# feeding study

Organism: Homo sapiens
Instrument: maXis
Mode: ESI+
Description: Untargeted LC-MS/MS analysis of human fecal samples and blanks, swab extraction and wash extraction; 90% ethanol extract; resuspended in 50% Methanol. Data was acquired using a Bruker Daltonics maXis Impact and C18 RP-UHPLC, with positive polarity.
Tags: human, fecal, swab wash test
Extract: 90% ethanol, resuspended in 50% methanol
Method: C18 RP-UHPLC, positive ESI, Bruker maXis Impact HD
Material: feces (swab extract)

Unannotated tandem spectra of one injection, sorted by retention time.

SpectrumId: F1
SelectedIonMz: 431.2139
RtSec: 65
masses: [431.212, 144.104, 248.108, 272.123, 415.217, 303.156, 196.113, 166.088, 131.002, 429.213, 154.088, 278.125, 288.139, 209.028, 302.132, 316.093, 349.203, 197.109]
heights: [1000, 109, 96, 94, 91, 89, 79, 72, 54, 52, 50, 48, 48, 47, 43, 42, 42, 41]

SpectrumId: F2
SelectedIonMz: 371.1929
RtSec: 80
masses: [371.194, 240.134, 268.128, 188.070, 146.061, 311.167, 180.105, 369.196, 282.130, 156.105, 369.175, 144.081, 122.061, 269.127, 151.084, 138.055, 353.187, 337.156]
heights: [1000, 148, 121, 100, 94, 83, 77, 75, 69, 67, 66, 62, 49, 49, 46, 44, 42, 42]

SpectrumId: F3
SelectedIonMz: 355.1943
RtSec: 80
masses: [355.196, 198.125, 255.137, 210.124, 237.126, 353.175, 131.004, 337.190, 195.097, 256.133, 123.044, 181.083, 192.113, 139.009, 165.103, 226.123, 211.117, 295.152]
heights: [1000, 121, 120, 95, 58, 58, 54, 48, 42, 40, 35, 35, 33, 32, 32, 31, 30, 30]

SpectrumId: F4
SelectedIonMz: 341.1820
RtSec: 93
masses: [341.182, 339.168, 194.093, 181.096, 323.170, 150.094, 321.161, 123.083, 164.080, 163.086, 190.090, 139.088, 182.992, 84.084]
heights: [1000, 107, 81, 71, 59, 52, 49, 45, 42, 41, 40, 40, 38, 38]

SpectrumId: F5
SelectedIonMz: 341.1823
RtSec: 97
masses: [341.182, 339.167, 321.150, 123.081, 241.123, 323.168, 181.083, 240.127, 164.072, 223.113, 195.099, 255.142, 112.992, 222.114, 192.123, 239.140, 123.042, 233.110]
heights: [1000, 109, 82, 61, 48, 46, 45, 44, 42, 34, 34, 34, 31, 31, 30, 29, 29, 29]

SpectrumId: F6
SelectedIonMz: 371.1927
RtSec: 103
masses: [371.194, 369.200, 351.165, 269.158, 271.137, 268.132, 353.172, 227.141, 269.118, 311.165, 141.103, 195.100, 101.062, 251.149, 127.052, 207.110, 86.099, 97.064]
heights: [1000, 208, 63, 52, 48, 43, 43, 40, 37, 36, 34, 34, 32, 31, 30, 29, 29, 28]

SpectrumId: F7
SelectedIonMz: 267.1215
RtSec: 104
masses: [120.082, 123.080, 267.120, 103.054, 93.070, 163.113, 209.078, 121.084, 121.099, 265.104, 119.085, 135.080, 157.100, 211.096, 105.070, 111.078, 247.140, 129.071]
heights: [1000, 203, 116, 101, 74, 70, 66, 60, 58, 55, 53, 53, 50, 48, 47, 40, 39, 38]

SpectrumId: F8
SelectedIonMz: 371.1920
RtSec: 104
masses: [371.193, 369.203, 351.162, 353.177, 269.159, 263.140, 165.088, 148.078, 184.102, 123.078, 127.042, 239.113, 209.091, 267.052, 101.058, 177.106, 224.124, 236.096]
heights: [1000, 346, 76, 63, 54, 53, 48, 45, 45, 42, 42, 41, 41, 38, 36, 36, 36, 36]

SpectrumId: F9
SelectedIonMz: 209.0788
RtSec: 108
masses: [162.055, 144.045, 134.060, 116.050, 163.058, 148.040, 92.051, 91.054, 133.054, 145.046]
heights: [1000, 363, 254, 166, 113, 81, 28, 25, 22, 22]

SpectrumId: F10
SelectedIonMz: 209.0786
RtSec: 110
masses: [162.055, 144.045, 134.060, 116.051, 163.059, 148.040, 91.056, 92.051, 105.033, 163.018, 107.050, 65.039, 105.013, 89.040, 149.098, 117.050, 105.069, 150.101]
heights: [1000, 390, 282, 155, 90, 79, 62, 60, 43, 42, 40, 38, 35, 35, 32, 28, 27, 27]

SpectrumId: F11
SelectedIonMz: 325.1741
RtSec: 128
masses: [325.176, 225.125, 207.112, 281.190, 123.079, 148.062, 163.088, 220.119, 84.079, 152.081, 280.162, 323.152, 157.017, 226.127, 163.111, 135.092, 139.010, 113.062]
heights: [1000, 438, 255, 178, 125, 124, 119, 110, 102, 102, 85, 85, 83, 76, 75, 73, 69, 68]

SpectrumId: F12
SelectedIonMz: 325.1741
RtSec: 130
masses: [325.175, 225.123, 163.087, 207.111, 157.016, 123.083, 195.123, 323.149, 137.060, 180.103, 189.103, 281.192, 280.163, 107.051, 220.124, 142.087, 265.148, 139.007]
heights: [1000, 351, 164, 126, 70, 64, 58, 56, 48, 46, 45, 44, 42, 41, 41, 37, 37, 36]

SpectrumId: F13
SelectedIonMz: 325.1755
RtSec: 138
masses: [325.176, 225.124, 207.115, 189.103, 163.087, 208.118, 123.083, 101.058, 189.045, 107.060, 137.065, 195.101, 147.094, 139.010, 109.073, 135.091, 251.092, 157.018]
heights: [1000, 387, 186, 131, 92, 54, 48, 48, 42, 42, 42, 41, 39, 36, 32, 30, 28, 27]

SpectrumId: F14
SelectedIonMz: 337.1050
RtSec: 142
masses: [239.139, 139.087, 279.163, 169.021, 221.126, 207.114, 180.111, 219.112, 101.060, 123.043, 87.045, 149.015, 120.080, 335.174, 181.084, 160.077, 123.082, 157.018]
heights: [1000, 566, 276, 265, 259, 253, 242, 242, 238, 219, 213, 213, 204, 202, 200, 189, 175, 175]

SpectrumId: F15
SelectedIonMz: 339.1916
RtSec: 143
masses: [339.192, 239.140, 131.000, 181.085, 191.024, 121.106, 337.174, 182.084, 101.060, 149.011, 139.085, 177.101, 197.076, 201.073, 219.112, 121.078, 203.077, 164.071]
heights: [1000, 483, 90, 88, 60, 60, 56, 53, 51, 51, 50, 45, 40, 40, 40, 39, 39, 38]

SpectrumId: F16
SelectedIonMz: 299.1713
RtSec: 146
masses: [299.172, 154.096, 136.083, 171.115, 281.158, 164.081, 153.101, 182.095, 110.096, 123.081, 121.100, 124.075, 89.060, 100.076, 87.045, 159.119, 158.124, 165.087]
heights: [1000, 108, 106, 104, 104, 99, 80, 63, 58, 54, 53, 43, 41, 41, 40, 39, 38, 38]

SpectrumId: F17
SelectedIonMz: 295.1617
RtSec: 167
masses: [295.165, 195.114, 197.129, 97.077, 133.077, 101.060, 196.118, 237.109, 179.118, 123.080, 95.060, 120.082, 177.103, 235.127, 139.073, 194.114, 235.095, 83.048]
heights: [1000, 812, 420, 232, 148, 123, 122, 119, 98, 75, 51, 46, 45, 36, 36, 35, 33, 32]

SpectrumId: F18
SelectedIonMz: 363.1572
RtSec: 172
masses: [363.155, 263.103, 347.167, 163.051, 264.108, 245.089, 110.072, 167.070, 180.101, 84.081, 197.058, 319.169, 217.096, 235.141, 189.057, 210.113, 217.130, 247.106]
heights: [1000, 591, 234, 171, 112, 80, 77, 58, 56, 54, 50, 49, 45, 43, 42, 42, 41, 39]

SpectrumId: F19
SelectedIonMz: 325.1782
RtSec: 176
masses: [84.082, 307.169, 112.076, 207.119, 225.125, 130.087, 195.114, 210.112, 125.071, 180.103, 197.130, 239.153, 308.183, 134.062, 217.097, 177.135, 265.110, 139.097]
heights: [1000, 936, 836, 655, 633, 606, 574, 565, 561, 542, 529, 478, 432, 426, 420, 403, 400, 390]

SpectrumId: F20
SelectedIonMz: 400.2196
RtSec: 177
masses: [283.141, 265.130, 101.060, 284.142, 400.215, 223.120, 398.199, 84.080, 352.191, 211.122, 397.206, 285.144, 176.073, 247.122, 100.078, 179.095, 205.104, 217.096]
heights: [1000, 332, 189, 133, 108, 68, 64, 57, 56, 54, 53, 50, 47, 44, 42, 41, 41, 41]

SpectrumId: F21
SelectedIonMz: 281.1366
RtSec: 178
masses: [124.087, 108.045, 156.012, 204.044, 186.034, 92.050, 213.113, 279.095, 95.061, 206.043, 109.048, 205.047, 123.080, 157.018, 125.090, 125.073, 122.072, 194.117]
heights: [1000, 617, 568, 413, 402, 292, 189, 124, 75, 59, 58, 57, 55, 54, 50, 45, 45, 33]

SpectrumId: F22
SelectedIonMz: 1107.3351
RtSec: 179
masses: [204.051, 168.066, 138.055, 547.139, 362.071, 214.072, 344.096, 186.078, 548.144, 186.040, 326.088, 228.052, 363.076, 529.124, 205.057, 345.102, 169.069, 139.062]
heights: [1000, 908, 809, 716, 658, 418, 412, 361, 249, 179, 110, 103, 91, 89, 84, 64, 52, 50]

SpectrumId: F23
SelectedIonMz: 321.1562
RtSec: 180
masses: [203.093, 321.156, 221.104, 319.165, 219.114, 204.095, 303.147, 135.068, 185.083, 222.107, 119.060, 220.116, 175.097, 285.135, 101.060, 205.100, 304.152]
heights: [1000, 799, 335, 311, 172, 132, 127, 109, 73, 38, 37, 37, 30, 27, 26, 22, 22]

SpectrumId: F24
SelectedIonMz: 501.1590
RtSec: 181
masses: [501.159, 499.235, 185.084, 499.274, 116.070, 155.082, 203.103, 70.066, 317.085, 498.235, 159.113, 215.141, 130.088, 187.110, 220.099, 301.081, 267.151, 337.195]
heights: [1000, 93, 69, 66, 60, 56, 56, 53, 49, 48, 47, 45, 42, 40, 40, 39, 38, 38]

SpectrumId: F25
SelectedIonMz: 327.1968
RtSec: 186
masses: [210.114, 164.107, 309.182, 192.102, 136.077, 89.060, 211.115, 101.060, 124.076, 281.187, 123.080, 236.154, 198.114, 148.075, 199.113, 209.081, 195.122, 127.041]
heights: [1000, 392, 277, 265, 253, 189, 183, 167, 133, 111, 111, 100, 98, 93, 84, 82, 74, 72]

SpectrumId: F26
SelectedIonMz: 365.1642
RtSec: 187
masses: [363.165, 347.162, 365.170, 305.158, 247.107, 249.126, 348.164, 263.138, 238.150, 222.121, 136.075, 306.159, 159.090, 203.120, 203.070, 248.118, 120.081, 319.167]
heights: [1000, 445, 414, 272, 269, 102, 101, 95, 85, 83, 81, 75, 71, 70, 67, 66, 63, 63]

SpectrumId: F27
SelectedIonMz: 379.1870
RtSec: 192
masses: [379.188, 279.134, 261.123, 280.138, 295.144, 289.156, 101.060, 84.081, 262.128, 136.075, 363.165, 377.172, 252.161, 249.122, 161.072, 123.079, 182.119, 208.098]
heights: [1000, 402, 83, 71, 58, 42, 40, 37, 36, 33, 32, 32, 31, 30, 28, 28, 27, 27]

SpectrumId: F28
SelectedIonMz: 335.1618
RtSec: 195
masses: [335.160, 235.109, 237.123, 135.056, 219.115, 236.110, 333.151, 277.156, 101.061, 137.065, 166.088, 175.085, 120.081, 218.118, 123.080, 119.057, 136.076, 201.102]
heights: [1000, 878, 237, 136, 91, 91, 74, 52, 51, 47, 42, 42, 40, 40, 38, 34, 33, 32]

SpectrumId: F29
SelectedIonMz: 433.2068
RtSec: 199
masses: [433.206, 431.193, 240.108, 136.074, 180.108, 229.128, 84.081, 274.150, 416.172, 140.053, 288.145, 377.193, 200.140, 168.111, 130.088, 255.112, 317.148, 120.081]
heights: [1000, 66, 57, 46, 42, 41, 40, 39, 39, 38, 38, 38, 37, 36, 36, 36, 35, 35]

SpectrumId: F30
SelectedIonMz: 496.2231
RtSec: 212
masses: [353.163, 354.166, 479.253, 494.250, 338.140, 180.105, 273.125, 493.227, 272.121, 355.171, 381.157, 399.163, 480.249, 218.120, 295.114, 267.157, 253.141, 120.082]
heights: [1000, 230, 109, 84, 67, 61, 58, 46, 44, 31, 31, 29, 28, 28, 27, 27, 21, 20]

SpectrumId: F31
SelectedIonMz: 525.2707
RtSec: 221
masses: [525.271, 412.187, 349.155, 306.148, 377.149, 413.191, 223.110, 307.135, 220.110, 402.206, 522.264, 196.106, 350.154, 265.133, 335.129, 334.143, 206.083, 462.239]
heights: [1000, 460, 194, 177, 95, 87, 74, 71, 64, 52, 47, 45, 45, 43, 42, 42, 42, 40]

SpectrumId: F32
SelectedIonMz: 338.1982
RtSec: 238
masses: [89.061, 180.105, 304.181, 164.071, 136.078, 99.046, 196.099, 111.046, 166.091, 209.082, 97.066, 150.093, 305.182, 251.085, 214.108, 87.046, 315.163, 110.075]
heights: [1000, 961, 958, 912, 863, 842, 819, 778, 763, 611, 606, 567, 549, 518, 495, 466, 451, 443]

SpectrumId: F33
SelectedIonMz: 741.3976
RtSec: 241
masses: [741.397, 133.088, 180.104]
heights: [1000, 8, 7]

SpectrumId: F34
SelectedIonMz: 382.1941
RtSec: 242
masses: [238.110, 220.099, 382.196, 180.106, 182.120, 178.089, 126.093, 183.151, 247.186, 130.089, 166.090, 209.084, 176.109, 156.141, 151.079, 160.081, 168.107, 239.117]
heights: [1000, 775, 704, 693, 587, 502, 375, 309, 296, 282, 271, 264, 263, 253, 241, 240, 233, 233]

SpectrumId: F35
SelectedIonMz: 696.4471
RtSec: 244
masses: [133.088, 180.105, 89.062, 177.113, 679.422, 305.190, 331.166, 134.092, 361.153, 130.090, 221.139, 131.071, 345.154, 694.359, 117.093, 363.130, 237.123, 337.170]
heights: [1000, 810, 745, 467, 202, 155, 151, 136, 125, 124, 120, 111, 109, 108, 96, 93, 92, 91]

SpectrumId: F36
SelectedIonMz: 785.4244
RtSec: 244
masses: [785.424, 180.106, 133.088]
heights: [1000, 10, 6]

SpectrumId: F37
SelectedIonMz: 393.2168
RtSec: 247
masses: [272.132, 180.105, 126.093, 108.083, 168.104, 375.203, 196.101, 268.121, 125.064, 391.191, 221.134, 212.107, 87.047, 213.118, 133.090, 166.090, 231.113, 150.095]
heights: [1000, 248, 168, 154, 122, 115, 104, 93, 82, 81, 78, 76, 75, 75, 72, 71, 71, 69]

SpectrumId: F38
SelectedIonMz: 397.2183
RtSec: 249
masses: [272.132, 180.105, 126.094, 273.135, 83.087, 212.111, 254.189, 274.133, 157.099, 298.222, 141.105, 168.101, 373.096, 109.103, 257.109, 120.083, 123.045, 86.099]
heights: [1000, 159, 145, 119, 68, 52, 48, 44, 44, 42, 41, 39, 38, 38, 37, 36, 34, 34]

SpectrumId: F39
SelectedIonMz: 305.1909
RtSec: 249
masses: [180.105, 138.093, 124.078, 245.168, 108.083, 166.089, 95.088, 181.108, 120.082, 162.094, 121.090, 167.095, 122.098, 110.099, 217.173, 246.171, 139.097]
heights: [1000, 173, 170, 164, 155, 124, 98, 96, 92, 86, 84, 48, 28, 25, 24, 22, 21]

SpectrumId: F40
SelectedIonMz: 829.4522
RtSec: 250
masses: [829.453, 305.192, 180.105, 166.087, 168.105, 306.190, 181.111, 89.063, 516.280, 398.210, 336.205, 809.470, 491.264, 270.148, 197.082, 419.204, 297.098, 505.181]
heights: [1000, 100, 96, 30, 23, 21, 13, 12, 11, 10, 10, 10, 10, 9, 9, 9, 9, 9]

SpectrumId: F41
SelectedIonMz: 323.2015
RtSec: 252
masses: [180.105, 108.083, 168.105, 245.169, 166.089, 138.094, 156.104, 124.078, 150.094, 95.087, 181.108, 162.094, 120.083, 109.086, 167.096, 121.090, 305.191, 169.107]
heights: [1000, 814, 495, 238, 217, 210, 120, 115, 86, 83, 83, 65, 60, 55, 47, 45, 37, 35]

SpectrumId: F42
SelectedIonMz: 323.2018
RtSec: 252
masses: [180.105, 108.083, 168.105, 245.169, 138.094, 166.089, 124.078, 156.104, 181.108, 95.087, 150.094, 120.083, 162.094, 167.096, 109.086, 305.191, 121.090, 218.122]
heights: [1000, 869, 481, 231, 217, 204, 143, 118, 113, 86, 80, 68, 66, 65, 58, 48, 38, 34]

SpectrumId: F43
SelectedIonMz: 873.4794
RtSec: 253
masses: [873.479, 305.191, 180.105, 548.314, 306.194, 168.106, 133.089, 245.169, 166.089, 307.199, 549.308, 599.297, 536.292, 87.046, 138.093, 256.129, 502.255, 396.230]
heights: [1000, 201, 67, 38, 33, 32, 31, 28, 22, 18, 16, 14, 13, 13, 12, 12, 11, 11]

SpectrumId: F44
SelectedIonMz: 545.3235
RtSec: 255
masses: [256.134, 133.088, 196.112, 89.062, 180.105, 177.115, 244.131, 542.289, 87.047, 238.121, 155.073, 111.046, 137.063, 168.105, 257.136, 243.130, 99.047, 287.155]
heights: [1000, 727, 538, 398, 317, 162, 159, 152, 147, 137, 135, 134, 108, 103, 97, 88, 87, 81]

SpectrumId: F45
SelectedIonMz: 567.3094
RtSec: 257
masses: [567.307, 133.088, 89.062, 180.104, 564.297, 177.115, 564.801, 87.046, 111.046, 287.154, 137.061, 155.074, 199.099, 243.128, 486.279, 195.128, 565.297, 267.124]
heights: [1000, 669, 477, 214, 211, 185, 144, 116, 114, 108, 106, 105, 101, 86, 80, 76, 76, 72]

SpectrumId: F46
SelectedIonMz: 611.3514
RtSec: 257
masses: [611.351, 470.273, 345.187, 486.268, 471.276, 487.271, 346.190, 180.106, 166.089, 609.334, 608.325, 344.179, 472.278, 142.089, 488.273, 608.826, 343.170, 316.183]
heights: [1000, 745, 582, 538, 230, 156, 128, 49, 43, 42, 41, 38, 34, 30, 27, 21, 19, 19]

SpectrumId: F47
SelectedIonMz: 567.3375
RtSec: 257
masses: [133.088, 89.062, 180.105, 177.115, 111.046, 155.073, 87.046, 243.125, 564.300, 287.155, 137.062, 486.279, 361.196, 195.125, 331.177, 199.102, 565.303, 151.099]
heights: [1000, 731, 348, 231, 193, 179, 175, 139, 135, 134, 131, 119, 114, 102, 95, 91, 87, 84]

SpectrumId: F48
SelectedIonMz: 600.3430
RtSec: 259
masses: [89.062, 133.088, 437.243, 393.215, 305.162, 180.105, 349.189, 261.134, 177.116, 111.047, 481.269, 217.108, 173.083, 243.126, 299.176, 438.246, 287.154, 155.071]
heights: [1000, 973, 639, 590, 547, 527, 525, 373, 360, 327, 310, 287, 252, 211, 202, 201, 190, 188]

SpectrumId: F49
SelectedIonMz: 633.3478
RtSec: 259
masses: [633.348, 343.172, 630.339, 630.843, 133.088, 180.105, 631.344, 344.178, 89.061, 437.242, 305.164, 481.269, 311.088, 327.185, 393.214, 349.187, 177.114, 631.839]
heights: [1000, 259, 197, 106, 106, 105, 99, 82, 70, 65, 47, 47, 41, 41, 38, 37, 34, 31]

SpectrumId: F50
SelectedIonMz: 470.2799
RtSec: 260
masses: [182.096, 180.105, 164.085, 133.090, 347.177, 344.180, 343.180, 89.062, 168.105, 345.184, 297.152, 126.093, 156.078, 177.116, 468.313, 166.090, 303.176, 468.273]
heights: [1000, 559, 500, 497, 411, 404, 377, 333, 300, 284, 281, 277, 246, 226, 206, 198, 182, 159]

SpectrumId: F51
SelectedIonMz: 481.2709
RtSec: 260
masses: [180.105, 360.186, 126.094, 166.090, 168.105, 481.270, 87.046, 479.266, 285.191, 267.127, 133.093, 181.108, 429.306, 393.214, 359.171, 137.060, 267.175, 253.151]
heights: [1000, 433, 202, 200, 190, 190, 157, 156, 140, 133, 128, 120, 113, 111, 110, 105, 95, 94]

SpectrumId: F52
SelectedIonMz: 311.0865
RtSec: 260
masses: [156.080, 108.047, 156.014, 92.052, 311.086, 154.064, 245.108, 173.062, 218.027, 155.071, 157.083, 230.084, 141.056, 127.053, 157.017, 109.050]
heights: [1000, 390, 366, 182, 150, 102, 101, 93, 84, 61, 59, 48, 45, 41, 21, 21]

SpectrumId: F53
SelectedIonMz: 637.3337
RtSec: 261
masses: [344.179, 637.333, 343.172, 345.183, 469.265, 512.248, 470.270, 513.251, 633.851, 468.257, 346.185]
heights: [1000, 448, 339, 214, 204, 141, 70, 46, 29, 27, 23]

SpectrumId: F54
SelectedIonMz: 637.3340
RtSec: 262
masses: [344.179, 343.172, 637.334, 345.182, 469.265, 512.249, 633.851, 634.351, 470.269, 513.251, 346.185, 634.852, 468.258, 271.150]
heights: [1000, 343, 328, 218, 155, 118, 99, 84, 56, 34, 30, 28, 22, 21]

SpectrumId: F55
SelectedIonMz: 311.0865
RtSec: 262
masses: [156.080, 156.014, 108.047, 92.052, 311.087, 245.108, 154.064, 218.027, 173.062, 155.072, 157.082, 127.052, 230.084, 141.056, 157.017, 110.063]
heights: [1000, 360, 326, 175, 141, 110, 94, 85, 83, 72, 54, 42, 40, 38, 25, 22]

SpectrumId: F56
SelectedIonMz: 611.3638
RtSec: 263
masses: [486.269, 133.088, 89.062, 345.188, 468.259, 470.274, 177.116, 487.272, 593.342, 343.170, 87.046, 180.106, 608.327, 469.261, 344.180, 111.047, 609.334, 471.274]
heights: [1000, 980, 704, 513, 478, 474, 333, 304, 268, 217, 213, 212, 194, 179, 172, 164, 160, 159]

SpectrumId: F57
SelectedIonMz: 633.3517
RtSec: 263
masses: [633.349, 344.179, 343.171, 630.340, 133.089, 469.265, 630.840, 89.061, 512.248, 345.184, 177.116, 631.342, 437.242, 481.273, 393.214, 180.105, 299.180, 305.163]
heights: [1000, 765, 283, 214, 183, 141, 135, 117, 96, 88, 71, 60, 57, 46, 46, 39, 36, 34]

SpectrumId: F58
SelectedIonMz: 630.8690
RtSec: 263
masses: [133.089, 89.062, 177.116, 437.242, 87.046, 481.270, 137.062, 155.074, 180.105, 393.217, 305.164, 287.153, 349.190, 525.295, 95.051, 199.101, 111.046, 261.135]
heights: [1000, 702, 299, 232, 219, 194, 178, 174, 173, 172, 167, 158, 151, 138, 130, 129, 113, 102]

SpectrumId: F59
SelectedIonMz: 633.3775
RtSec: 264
masses: [344.180, 133.089, 89.062, 343.172, 177.115, 630.339, 469.266, 87.046, 630.843, 111.046, 512.248, 155.073, 345.184, 180.106, 243.127, 331.181, 137.062, 287.153]
heights: [1000, 692, 581, 388, 244, 201, 168, 146, 141, 126, 118, 102, 96, 92, 76, 75, 74, 73]

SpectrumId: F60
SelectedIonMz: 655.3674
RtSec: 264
masses: [655.362, 652.353, 652.855, 653.355, 133.089, 89.062, 437.243, 393.217, 481.270, 349.190, 177.115, 305.163, 261.136, 525.297, 653.859, 217.110, 630.339, 243.128]
heights: [1000, 227, 138, 85, 84, 60, 41, 38, 37, 37, 33, 29, 26, 24, 23, 17, 15, 14]

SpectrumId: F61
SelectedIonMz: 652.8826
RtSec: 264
masses: [133.088, 89.062, 437.244, 393.215, 177.116, 349.189, 481.270, 305.163, 261.137, 525.295, 217.108, 180.104, 87.047, 155.073, 137.062, 287.154, 569.325, 243.126]
heights: [1000, 766, 521, 447, 390, 379, 378, 295, 272, 235, 182, 172, 162, 155, 152, 152, 141, 120]

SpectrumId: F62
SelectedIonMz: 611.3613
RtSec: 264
masses: [611.352, 486.268, 345.189, 470.272, 487.274, 180.105, 471.276, 344.177, 343.172, 133.087, 89.062, 468.258, 346.190, 488.276, 609.336, 166.090, 126.094, 466.240]
heights: [1000, 710, 387, 348, 226, 165, 122, 111, 97, 94, 84, 72, 64, 57, 54, 49, 44, 41]

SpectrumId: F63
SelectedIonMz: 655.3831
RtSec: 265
masses: [133.089, 89.062, 652.354, 652.855, 177.115, 437.243, 155.073, 653.353, 87.046, 111.046, 393.215, 525.298, 349.189, 481.269, 137.062, 305.163, 131.073, 239.153]
heights: [1000, 592, 438, 351, 320, 163, 162, 153, 150, 137, 128, 127, 118, 110, 108, 93, 88, 88]

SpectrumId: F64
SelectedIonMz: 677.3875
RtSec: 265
masses: [674.367, 674.869, 133.089, 89.062, 675.370, 437.245, 177.115, 305.164, 349.190, 393.218, 481.270, 261.135, 525.296, 675.872, 217.108, 180.106, 155.073, 87.046]
heights: [1000, 638, 511, 433, 316, 215, 190, 180, 175, 168, 150, 127, 118, 106, 94, 92, 88, 80]

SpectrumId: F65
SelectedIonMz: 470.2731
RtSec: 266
masses: [345.187, 470.274, 344.179, 346.190, 166.090, 180.105, 285.166, 156.080, 178.100, 126.094, 110.073, 343.172, 468.312, 303.178, 152.073, 271.151, 347.191, 286.168]
heights: [1000, 418, 229, 226, 150, 123, 86, 70, 69, 54, 54, 51, 43, 35, 32, 31, 24, 23]

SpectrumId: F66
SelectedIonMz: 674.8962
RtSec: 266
masses: [133.089, 89.062, 177.116, 437.244, 481.269, 393.217, 349.190, 305.163, 261.136, 525.298, 87.046, 180.105, 287.155, 243.126, 217.108, 569.323, 199.100, 155.073]
heights: [1000, 575, 381, 345, 323, 311, 285, 222, 196, 183, 167, 130, 122, 119, 116, 109, 108, 100]

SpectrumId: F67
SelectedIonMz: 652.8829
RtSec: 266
masses: [133.089, 89.062, 177.115, 155.074, 111.047, 87.047, 180.106, 137.062, 287.153, 199.100, 239.153, 195.125, 131.074, 243.129, 343.170, 331.181, 113.063, 321.187]
heights: [1000, 710, 363, 185, 162, 139, 137, 129, 118, 104, 96, 93, 91, 86, 83, 82, 81, 81]

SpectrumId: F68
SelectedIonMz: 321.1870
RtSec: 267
masses: [150.094, 108.083, 168.105, 136.078, 178.090, 126.094, 196.100, 83.087, 151.097, 233.169, 275.180, 261.164, 134.099, 169.109, 122.099, 109.087, 137.081, 179.093]
heights: [1000, 904, 773, 677, 360, 305, 206, 167, 79, 71, 67, 66, 64, 52, 52, 48, 47, 29]

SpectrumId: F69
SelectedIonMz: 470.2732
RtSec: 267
masses: [345.188, 470.273, 346.191, 166.089, 344.179, 180.105, 126.094, 285.166, 347.194, 303.177, 272.157]
heights: [1000, 623, 228, 80, 57, 45, 45, 37, 29, 24, 23]

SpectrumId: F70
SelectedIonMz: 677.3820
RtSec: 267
masses: [677.375, 133.089, 89.062, 674.367, 177.116, 674.869, 481.271, 675.370, 155.073, 437.243, 87.046, 287.155, 393.217, 111.046, 199.100, 131.073, 261.136, 305.163]
heights: [1000, 424, 286, 210, 151, 151, 79, 77, 74, 65, 64, 53, 48, 46, 43, 43, 42, 42]

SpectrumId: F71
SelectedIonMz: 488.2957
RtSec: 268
masses: [196.112, 178.101, 488.295, 197.115, 184.111, 180.105, 110.073, 361.194, 179.104, 168.105]
heights: [1000, 242, 194, 123, 57, 45, 45, 41, 27, 23]

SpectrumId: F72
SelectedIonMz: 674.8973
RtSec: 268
masses: [133.088, 89.062, 177.115, 87.046, 155.073, 180.105, 111.046, 137.062, 243.127, 331.181, 437.244, 134.092, 175.100, 287.154, 131.073, 95.051, 375.207, 113.062]
heights: [1000, 623, 377, 186, 147, 146, 131, 103, 99, 98, 95, 95, 95, 84, 79, 75, 74, 73]

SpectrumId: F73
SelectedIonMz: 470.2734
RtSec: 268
masses: [345.187, 470.273, 346.191, 166.090, 344.180, 126.094, 285.165, 180.106, 272.157, 83.088, 347.193, 194.085, 178.090, 303.176]
heights: [1000, 460, 229, 94, 63, 53, 52, 51, 34, 29, 28, 25, 24, 22]

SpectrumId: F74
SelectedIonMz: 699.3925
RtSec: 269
masses: [699.390, 696.381, 133.089, 696.882, 89.062, 697.382, 177.115, 481.271, 437.244, 393.216, 349.190, 525.299, 305.162, 569.325, 261.136, 697.881, 155.074, 87.046]
heights: [1000, 174, 166, 127, 118, 81, 60, 60, 56, 47, 45, 42, 40, 29, 27, 27, 21, 21]
